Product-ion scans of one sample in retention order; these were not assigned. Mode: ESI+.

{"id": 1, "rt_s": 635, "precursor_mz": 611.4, "peaks": [[159.0, 558], [167.1, 480], [175.1, 467], [220.9, 662], [226.2, 467], [231.2, 493], [233.1, 493], [242.7, 766], [253.0, 597], [271.0, 493], [297.9, 415], [349.2, 636], [355.1, 428], [357.1, 351], [362.9, 597], [390.9, 532], [405.8, 506], [429.1, 389], [431.0, 325], [447.8, 714], [474.5, 467], [477.8, 467], [482.8, 532], [494.2, 363], [498.8, 389], [529.8, 325], [534.4, 610], [552.8, 532], [559.8, 480], [565.8, 467], [566.8, 532], [576.4, 649], [576.9, 389], [577.4, 571], [609.3, 714], [611.4, 999]]}

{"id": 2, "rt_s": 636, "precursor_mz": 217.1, "peaks": [[127.4, 23], [159.1, 287], [164.9, 231], [173.1, 240], [174.1, 240], [184.1, 204], [200.8, 240], [200.9, 190], [217.1, 999], [217.1, 116]]}

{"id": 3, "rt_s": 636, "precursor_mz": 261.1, "peaks": [[144.1, 185], [157.8, 202], [163.1, 277], [216.0, 191], [231.5, 271], [234.1, 225], [244.1, 219], [245.1, 144], [258.9, 214], [259.1, 358], [261.1, 999], [261.2, 214]]}

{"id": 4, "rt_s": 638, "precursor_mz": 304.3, "peaks": [[100.3, 115], [105.7, 183], [112.8, 144], [122.1, 111], [148.2, 129], [180.1, 133], [196.8, 126], [200.0, 140], [202.9, 72], [212.2, 144], [223.6, 119], [244.6, 162], [245.9, 111], [262.9, 108], [279.9, 140], [286.8, 129], [289.1, 155], [299.9, 151], [302.2, 119], [304.3, 999]]}

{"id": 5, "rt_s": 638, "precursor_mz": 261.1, "peaks": [[107.6, 55], [130.0, 181], [195.3, 30], [213.0, 30], [233.1, 181], [245.1, 115], [261.1, 999], [261.2, 151]]}

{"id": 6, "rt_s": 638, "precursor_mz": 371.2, "peaks": [[143.4, 51], [201.5, 258], [209.1, 371], [230.2, 422], [238.9, 134], [242.9, 340], [281.7, 144], [293.1, 463], [301.0, 268], [301.2, 371], [302.2, 474], [302.9, 628], [313.3, 155], [324.9, 268], [327.2, 330], [330.3, 618], [368.4, 443], [368.4, 865], [369.2, 278], [369.3, 422], [369.3, 350], [369.4, 484], [369.4, 340], [370.9, 433], [371.2, 999], [371.3, 391], [371.5, 165]]}

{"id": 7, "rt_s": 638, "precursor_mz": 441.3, "peaks": [[145.1, 422], [158.0, 51], [159.0, 330], [222.9, 288], [224.9, 299], [238.9, 412], [241.0, 546], [242.8, 330], [296.9, 330], [306.9, 360], [324.9, 288], [325.9, 536], [344.9, 206], [371.2, 350], [373.2, 319], [376.9, 340], [378.8, 258], [393.2, 402], [400.2, 360], [407.9, 258], [410.9, 412], [438.2, 371], [441.3, 999], [441.4, 453]]}

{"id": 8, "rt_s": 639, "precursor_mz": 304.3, "peaks": [[97.7, 176], [112.1, 142], [165.9, 99], [187.5, 43], [193.4, 91], [200.9, 125], [211.5, 111], [211.8, 148], [212.2, 133], [212.9, 68], [213.2, 108], [218.9, 88], [221.2, 122], [221.6, 77], [247.0, 91], [250.8, 77], [276.1, 111], [281.1, 142], [289.1, 162], [299.0, 125], [301.7, 68], [302.1, 102], [302.4, 43], [303.9, 97], [304.3, 999], [304.4, 88], [304.4, 54], [304.5, 62], [304.5, 51]]}

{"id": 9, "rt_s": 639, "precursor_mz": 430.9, "peaks": [[143.0, 139], [150.1, 117], [153.1, 135], [159.0, 317], [173.8, 235], [193.8, 282], [203.8, 204], [227.0, 999], [229.7, 126], [238.9, 156], [248.9, 156], [252.9, 148], [262.9, 200], [277.0, 156], [294.8, 195], [294.9, 139], [300.9, 213], [311.3, 178], [320.9, 213], [338.9, 213], [342.9, 169], [344.1, 239], [362.9, 161], [369.9, 213], [371.2, 126], [385.8, 148], [387.9, 191], [402.2, 117], [413.3, 165], [428.2, 152], [429.3, 169], [429.3, 161], [429.4, 165], [429.4, 143], [431.2, 169], [431.3, 248]]}

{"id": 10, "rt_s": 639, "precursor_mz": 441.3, "peaks": [[140.9, 39], [189.0, 203], [223.9, 304], [226.9, 297], [289.9, 133], [290.3, 273], [306.9, 234], [308.9, 187], [338.9, 219], [343.2, 219], [345.0, 133], [346.9, 94], [352.1, 250], [356.2, 429], [359.3, 180], [371.2, 359], [374.9, 336], [380.6, 148], [385.3, 109], [394.2, 273], [410.9, 156], [422.8, 203], [438.4, 258], [438.5, 219], [441.3, 999]]}

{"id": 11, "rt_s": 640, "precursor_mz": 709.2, "peaks": [[244.2, 279], [266.0, 226], [320.4, 242], [371.2, 179], [392.9, 221], [404.8, 205], [458.9, 247], [469.9, 210], [482.3, 179], [489.8, 184], [502.9, 258], [550.8, 258], [559.2, 189], [560.8, 274], [570.7, 200], [580.7, 210], [619.1, 242], [620.8, 210], [625.8, 184], [645.3, 200], [646.8, 179], [648.0, 216], [659.7, 184], [680.9, 226], [688.7, 247], [691.8, 179], [694.7, 279], [705.5, 200], [706.5, 231], [706.6, 231], [707.2, 999], [707.4, 210], [707.5, 189], [707.6, 263], [709.2, 847], [709.4, 179]]}

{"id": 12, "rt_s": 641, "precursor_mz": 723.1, "peaks": [[159.0, 398], [266.0, 376], [273.2, 559], [275.1, 419], [317.9, 365], [331.9, 398], [334.0, 526], [371.2, 387], [407.9, 365], [413.8, 354], [495.1, 494], [520.8, 354], [521.9, 473], [524.4, 387], [526.9, 408], [557.8, 387], [615.8, 365], [621.7, 387], [625.8, 419], [628.8, 483], [634.0, 462], [636.5, 462], [649.7, 387], [656.7, 784], [657.2, 430], [658.8, 623], [662.8, 376], [675.2, 419], [685.3, 376], [694.4, 451], [719.5, 419], [720.5, 430], [720.6, 483], [721.5, 687], [721.5, 870], [723.1, 999]]}

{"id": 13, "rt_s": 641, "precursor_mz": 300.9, "peaks": [[111.0, 772], [212.2, 999], [230.9, 620], [233.9, 484], [234.9, 469], [245.2, 515], [254.9, 91], [257.9, 545], [281.1, 500], [282.9, 620], [298.3, 379], [300.6, 545], [300.9, 772], [301.1, 318], [301.2, 318]]}

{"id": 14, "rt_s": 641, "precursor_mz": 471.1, "peaks": [[102.2, 315], [130.0, 348], [172.3, 141], [227.0, 413], [252.9, 565], [266.0, 890], [270.0, 532], [271.0, 543], [279.9, 478], [307.8, 337], [320.9, 445], [322.9, 358], [358.8, 293], [369.2, 510], [371.8, 510], [410.8, 380], [427.9, 413], [446.8, 402], [468.3, 315], [469.2, 369], [469.4, 999], [471.1, 239], [471.3, 380]]}

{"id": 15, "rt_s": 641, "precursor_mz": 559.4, "peaks": [[130.0, 216], [184.9, 211], [203.9, 180], [222.9, 433], [223.0, 170], [240.9, 252], [271.0, 190], [283.2, 221], [300.8, 160], [300.9, 160], [319.5, 185], [344.9, 206], [357.8, 165], [359.9, 206], [376.9, 335], [377.3, 185], [382.9, 165], [398.9, 216], [416.9, 221], [430.9, 190], [442.9, 201], [445.3, 216], [448.9, 180], [450.8, 144], [486.9, 227], [488.8, 232], [489.2, 144], [496.8, 211], [501.3, 190], [512.8, 227], [512.9, 196], [514.4, 165], [557.4, 242], [557.4, 221], [559.3, 185], [559.4, 999]]}

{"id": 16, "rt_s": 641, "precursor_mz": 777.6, "peaks": [[130.0, 283], [161.1, 266], [186.1, 450], [216.1, 450], [325.2, 458], [381.5, 383], [421.9, 350], [427.6, 450], [441.3, 291], [442.3, 283], [447.6, 441], [462.8, 433], [490.9, 283], [500.7, 425], [504.8, 375], [522.4, 291], [528.8, 325], [594.8, 275], [596.8, 325], [598.7, 291], [599.5, 416], [604.8, 450], [626.1, 391], [638.3, 275], [673.3, 283], [675.7, 291], [684.7, 316], [684.8, 416], [686.5, 341], [693.8, 300], [694.8, 291], [697.9, 291], [756.7, 291], [772.7, 333], [773.6, 300], [777.6, 999]]}

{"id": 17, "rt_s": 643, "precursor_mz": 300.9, "peaks": [[141.2, 693], [157.1, 775], [163.0, 734], [184.9, 795], [186.9, 591], [188.0, 530], [200.9, 795], [212.9, 652], [216.9, 775], [225.4, 285], [252.9, 836], [281.1, 612], [299.2, 999], [299.2, 652], [299.3, 530], [299.4, 714], [300.9, 775], [301.2, 714], [301.2, 693]]}

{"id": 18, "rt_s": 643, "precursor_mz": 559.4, "peaks": [[220.9, 188], [222.9, 211], [227.0, 192], [240.9, 141], [262.9, 183], [282.4, 122], [284.9, 127], [285.2, 136], [296.9, 169], [297.9, 141], [301.2, 188], [311.3, 155], [312.9, 188], [313.9, 127], [315.8, 131], [353.9, 160], [366.9, 239], [372.2, 188], [382.8, 174], [387.2, 169], [420.9, 192], [425.1, 141], [444.9, 202], [445.9, 178], [450.8, 150], [452.8, 131], [466.9, 366], [496.8, 183], [499.1, 188], [505.3, 197], [513.9, 150], [515.9, 178], [526.2, 183], [557.4, 999], [559.4, 558], [559.5, 150]]}

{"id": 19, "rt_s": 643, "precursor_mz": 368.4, "peaks": [[130.0, 180], [174.8, 194], [199.1, 208], [222.9, 120], [238.1, 120], [252.9, 217], [266.6, 166], [280.9, 166], [300.9, 162], [301.9, 176], [324.3, 157], [334.9, 208], [365.2, 157], [366.2, 208], [366.3, 153], [368.2, 199], [368.2, 180], [368.4, 999], [368.7, 88], [368.8, 37]]}

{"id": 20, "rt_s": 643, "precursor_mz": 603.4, "peaks": [[159.0, 204], [181.4, 277], [195.0, 219], [212.2, 328], [227.0, 241], [240.9, 255], [283.0, 401], [301.2, 277], [304.9, 270], [306.5, 423], [316.9, 314], [319.9, 270], [332.9, 175], [333.9, 255], [337.9, 284], [402.0, 292], [420.8, 255], [421.8, 204], [440.8, 241], [445.8, 277], [452.8, 182], [471.3, 241], [485.0, 292], [488.8, 211], [488.9, 211], [494.9, 299], [505.3, 190], [505.4, 270], [510.8, 211], [557.3, 233], [558.9, 328], [568.7, 255], [600.5, 255], [601.4, 314], [601.5, 999], [603.4, 700]]}

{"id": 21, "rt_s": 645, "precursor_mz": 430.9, "peaks": [[98.1, 139], [114.7, 190], [121.5, 180], [157.0, 299], [159.0, 258], [186.8, 242], [224.2, 175], [227.0, 999], [228.0, 206], [229.0, 185], [258.1, 175], [259.9, 190], [264.0, 139], [275.9, 196], [294.9, 144], [297.0, 170], [300.9, 232], [310.3, 149], [314.8, 211], [316.8, 134], [320.9, 185], [325.9, 227], [362.9, 237], [368.9, 190], [369.9, 160], [380.3, 252], [383.9, 221], [384.8, 160], [384.9, 206], [386.9, 149], [387.1, 160], [428.2, 206], [428.3, 160], [429.3, 211], [430.7, 216], [431.2, 190]]}

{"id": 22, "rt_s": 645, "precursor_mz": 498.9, "peaks": [[118.6, 160], [124.0, 145], [159.0, 220], [200.1, 192], [226.9, 141], [227.0, 999], [229.0, 197], [278.6, 169], [285.8, 225], [294.9, 155], [299.1, 164], [322.9, 305], [323.9, 206], [324.9, 206], [357.2, 192], [362.9, 324], [364.0, 206], [376.2, 174], [381.2, 183], [384.8, 230], [390.9, 192], [399.3, 169], [429.6, 145], [430.9, 145], [432.9, 164], [436.9, 211], [438.8, 150], [451.4, 145], [452.8, 272], [455.3, 211], [456.1, 150], [496.3, 206], [496.8, 192], [496.8, 192], [497.3, 202], [499.3, 188]]}

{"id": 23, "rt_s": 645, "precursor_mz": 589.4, "peaks": [[108.9, 444], [184.9, 285], [227.0, 341], [272.1, 476], [300.9, 333], [308.3, 285], [320.9, 365], [322.9, 270], [322.9, 246], [343.9, 420], [386.9, 246], [388.8, 349], [410.9, 278], [436.8, 357], [453.9, 254], [457.8, 317], [458.8, 380], [482.8, 254], [489.3, 404], [500.8, 285], [501.4, 262], [507.8, 309], [525.8, 333], [529.4, 270], [542.8, 278], [554.9, 389], [567.4, 349], [572.9, 285], [586.4, 309], [586.8, 468], [586.9, 365], [587.4, 293], [587.4, 833], [587.5, 380], [589.4, 999], [589.5, 317]]}

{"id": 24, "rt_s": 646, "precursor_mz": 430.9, "peaks": [[153.4, 63], [156.1, 162], [159.0, 352], [181.0, 146], [209.6, 136], [226.2, 101], [227.0, 999], [227.2, 79], [275.2, 143], [280.9, 86], [280.9, 130], [300.9, 79], [301.9, 79], [306.9, 79], [311.3, 197], [314.1, 174], [314.7, 108], [362.0, 127], [362.3, 82], [362.9, 92], [363.9, 108], [364.9, 76], [368.8, 114], [368.9, 114], [371.2, 86], [374.9, 114], [385.8, 127], [387.3, 114], [391.1, 152], [398.8, 108], [411.3, 140], [414.1, 67], [428.3, 133], [428.4, 152], [429.3, 136], [429.3, 250]]}

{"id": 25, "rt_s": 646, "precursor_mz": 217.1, "peaks": [[115.8, 207], [123.0, 303], [127.0, 262], [131.0, 161], [149.1, 161], [157.1, 278], [161.1, 50], [168.9, 333], [172.1, 262], [175.1, 232], [200.9, 207], [201.9, 232], [212.9, 55], [215.1, 293], [215.2, 141], [217.1, 999]]}

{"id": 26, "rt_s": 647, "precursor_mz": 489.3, "peaks": [[109.9, 519], [130.0, 546], [151.0, 439], [156.1, 599], [218.9, 466], [221.0, 466], [222.9, 533], [227.0, 999], [241.9, 613], [249.1, 519], [283.0, 506], [284.0, 653], [288.9, 639], [301.9, 479], [312.9, 639], [322.9, 666], [337.1, 546], [352.9, 586], [354.9, 399], [357.2, 586], [376.9, 493], [378.9, 453], [382.8, 573], [385.2, 439], [394.8, 626], [402.2, 506], [423.3, 399], [426.8, 399], [428.8, 506], [434.4, 426], [444.9, 479], [446.9, 546], [473.8, 639], [487.3, 533], [487.4, 733], [489.2, 413]]}

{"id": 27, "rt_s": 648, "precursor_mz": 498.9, "peaks": [[130.0, 193], [159.0, 291], [160.0, 166], [184.9, 152], [214.6, 152], [225.5, 170], [227.0, 999], [227.9, 166], [248.7, 143], [255.0, 166], [295.0, 211], [299.1, 242], [300.9, 188], [314.1, 166], [322.9, 143], [323.9, 157], [340.9, 184], [343.1, 152], [362.9, 314], [363.9, 309], [369.0, 188], [390.9, 193], [392.9, 179], [408.8, 188], [431.8, 148], [435.2, 157], [437.9, 157], [438.9, 197], [460.8, 152], [495.8, 193], [496.3, 179], [496.3, 206], [496.8, 336], [497.3, 237], [497.3, 148], [498.8, 282]]}

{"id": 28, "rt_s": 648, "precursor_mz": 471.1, "peaks": [[125.4, 281], [130.0, 422], [172.1, 274], [173.1, 338], [198.0, 169], [207.1, 211], [252.9, 317], [266.0, 408], [270.0, 197], [270.0, 190], [271.0, 239], [279.9, 302], [283.1, 295], [333.9, 260], [340.2, 295], [340.9, 148], [371.2, 281], [386.2, 211], [389.3, 162], [401.2, 310], [401.9, 190], [404.5, 310], [423.7, 352], [424.9, 211], [438.3, 302], [446.8, 190], [467.8, 317], [468.2, 260], [468.3, 345], [468.7, 183], [469.3, 176], [469.3, 950], [469.4, 999], [471.1, 556], [471.3, 591], [471.4, 633]]}

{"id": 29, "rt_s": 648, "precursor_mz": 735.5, "peaks": [[113.1, 305], [142.4, 405], [226.9, 363], [256.2, 355], [257.2, 503], [414.5, 347], [463.8, 413], [465.2, 264], [469.0, 330], [470.3, 314], [474.3, 314], [510.2, 330], [511.3, 330], [514.8, 297], [535.3, 314], [557.1, 314], [580.8, 281], [592.8, 297], [596.9, 363], [602.1, 371], [632.8, 272], [640.8, 380], [640.8, 289], [647.4, 347], [666.8, 305], [672.7, 297], [691.8, 355], [693.8, 297], [706.5, 429], [721.5, 314], [722.8, 297], [728.0, 380], [733.3, 380], [733.5, 537], [733.6, 297], [735.5, 999]]}

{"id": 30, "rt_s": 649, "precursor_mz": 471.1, "peaks": [[130.0, 325], [133.0, 447], [172.1, 463], [200.6, 146], [205.2, 309], [208.1, 203], [215.1, 366], [266.0, 357], [271.0, 171], [321.2, 179], [321.9, 268], [332.8, 300], [334.0, 219], [335.5, 97], [360.9, 268], [400.8, 219], [402.2, 309], [402.8, 325], [405.9, 244], [407.9, 171], [415.2, 357], [420.9, 357], [424.8, 244], [439.7, 309], [448.4, 284], [450.9, 317], [455.4, 349], [467.2, 284], [468.8, 479], [469.3, 577], [469.4, 999], [471.1, 366], [471.1, 333], [471.3, 317], [471.3, 666], [471.4, 211]]}

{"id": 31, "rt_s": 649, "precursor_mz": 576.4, "peaks": [[146.0, 644], [159.0, 377], [227.2, 688], [271.0, 466], [292.9, 577], [300.0, 500], [305.0, 655], [321.9, 511], [323.9, 389], [364.8, 366], [369.9, 511], [370.9, 511], [394.8, 411], [407.4, 644], [413.9, 366], [414.8, 366], [420.9, 411], [436.9, 788], [439.1, 355], [439.2, 466], [441.3, 411], [496.8, 455], [504.8, 466], [507.1, 400], [514.8, 389], [528.8, 466], [529.8, 366], [534.8, 544], [540.8, 455], [542.7, 377], [560.8, 577], [573.4, 577], [573.4, 655], [574.4, 744], [576.4, 433], [576.4, 999]]}

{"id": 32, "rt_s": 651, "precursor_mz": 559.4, "peaks": [[151.0, 494], [170.0, 337], [222.9, 484], [224.9, 536], [240.9, 999], [256.7, 526], [288.9, 778], [289.9, 421], [300.3, 484], [312.9, 400], [322.9, 558], [330.9, 326], [343.1, 536], [347.2, 463], [352.9, 505], [357.1, 400], [371.9, 494], [395.9, 337], [400.9, 442], [408.5, 368], [417.9, 515], [424.9, 368], [444.9, 547], [466.9, 536], [468.8, 379], [475.8, 347], [502.7, 494], [512.9, 484], [512.9, 442], [541.2, 463], [557.4, 421], [557.5, 421], [559.1, 400], [559.3, 442], [559.4, 799], [559.4, 484]]}

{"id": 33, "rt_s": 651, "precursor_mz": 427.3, "peaks": [[107.8, 220], [159.0, 202], [164.9, 190], [177.0, 161], [180.2, 184], [184.9, 238], [220.9, 202], [224.9, 375], [227.0, 999], [233.9, 149], [249.9, 297], [274.9, 226], [278.9, 196], [279.6, 166], [324.9, 285], [338.9, 155], [342.8, 244], [343.8, 220], [350.9, 274], [357.2, 274], [360.8, 214], [361.0, 155], [362.9, 262], [371.2, 214], [379.2, 172], [381.9, 214], [385.2, 214], [388.4, 155], [403.2, 166], [420.3, 226], [424.8, 250], [425.3, 262], [425.4, 161], [427.2, 303], [427.3, 250], [427.4, 166]]}

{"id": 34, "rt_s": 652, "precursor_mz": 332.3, "peaks": [[130.0, 267], [131.8, 260], [159.0, 359], [181.1, 232], [198.0, 183], [218.8, 246], [220.1, 267], [223.8, 281], [240.0, 127], [240.3, 485], [249.9, 260], [254.2, 42], [264.9, 415], [266.0, 253], [310.9, 380], [319.1, 246], [330.2, 281], [332.2, 225], [332.3, 999]]}

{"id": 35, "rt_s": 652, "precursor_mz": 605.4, "peaks": [[139.4, 269], [159.0, 222], [185.9, 228], [227.0, 216], [245.1, 245], [266.0, 175], [335.0, 251], [335.9, 187], [362.9, 164], [372.9, 257], [393.2, 158], [400.9, 164], [401.8, 175], [401.9, 216], [409.9, 275], [462.3, 222], [468.9, 175], [469.9, 187], [470.8, 164], [476.8, 193], [478.1, 187], [483.8, 193], [485.8, 205], [495.9, 199], [518.4, 205], [540.4, 280], [543.7, 205], [549.7, 222], [560.8, 257], [584.1, 187], [601.5, 181], [602.3, 292], [602.5, 222], [603.4, 999], [605.4, 432], [605.5, 251]]}

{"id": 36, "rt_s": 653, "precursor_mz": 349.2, "peaks": [[177.0, 169], [197.1, 353], [198.0, 330], [234.1, 287], [245.1, 235], [260.3, 176], [277.2, 176], [281.0, 360], [282.0, 375], [284.1, 250], [291.2, 250], [309.1, 397], [320.9, 250], [322.9, 95], [347.2, 382], [347.3, 213], [349.2, 999], [349.3, 220], [349.3, 250]]}

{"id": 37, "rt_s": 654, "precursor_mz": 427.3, "peaks": [[101.9, 50], [215.1, 178], [227.0, 999], [254.3, 214], [266.0, 146], [286.7, 187], [288.9, 237], [311.9, 50], [312.3, 137], [328.9, 160], [330.2, 178], [332.9, 164], [340.2, 196], [342.8, 114], [344.8, 150], [344.9, 64], [357.2, 155], [358.3, 251], [360.2, 196], [361.9, 128], [379.9, 201], [380.2, 132], [402.9, 233], [403.0, 155], [425.1, 137], [425.3, 141], [425.4, 192], [427.0, 155], [427.2, 119], [427.3, 493]]}

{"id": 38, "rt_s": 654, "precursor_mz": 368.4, "peaks": [[131.0, 153], [143.3, 125], [200.2, 109], [215.0, 156], [218.9, 150], [222.8, 84], [227.0, 131], [227.3, 47], [229.5, 28], [231.2, 153], [233.9, 59], [235.2, 66], [248.8, 169], [252.1, 112], [252.9, 103], [276.8, 119], [284.3, 150], [299.8, 153], [300.9, 150], [301.2, 84], [301.9, 91], [303.9, 94], [306.0, 91], [308.9, 84], [319.9, 156], [320.9, 122], [324.9, 97], [325.2, 112], [326.2, 106], [341.2, 122], [347.2, 178], [366.4, 128], [366.5, 109], [368.2, 106], [368.4, 999], [368.6, 37]]}

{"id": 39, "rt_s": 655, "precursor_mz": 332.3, "peaks": [[108.1, 198], [121.0, 141], [130.0, 320], [159.3, 19], [192.9, 130], [266.0, 244], [332.2, 137], [332.3, 999], [332.4, 198]]}

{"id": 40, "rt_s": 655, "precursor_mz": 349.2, "peaks": [[134.8, 247], [278.9, 381], [301.9, 515], [304.3, 134], [334.6, 103], [346.4, 124], [347.2, 412], [347.2, 463], [349.2, 999]]}

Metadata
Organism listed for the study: Montastraea annularis
Acquired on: maXis
Method: maXis
Data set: M annularis microbial community isolates
Tags: proteomics
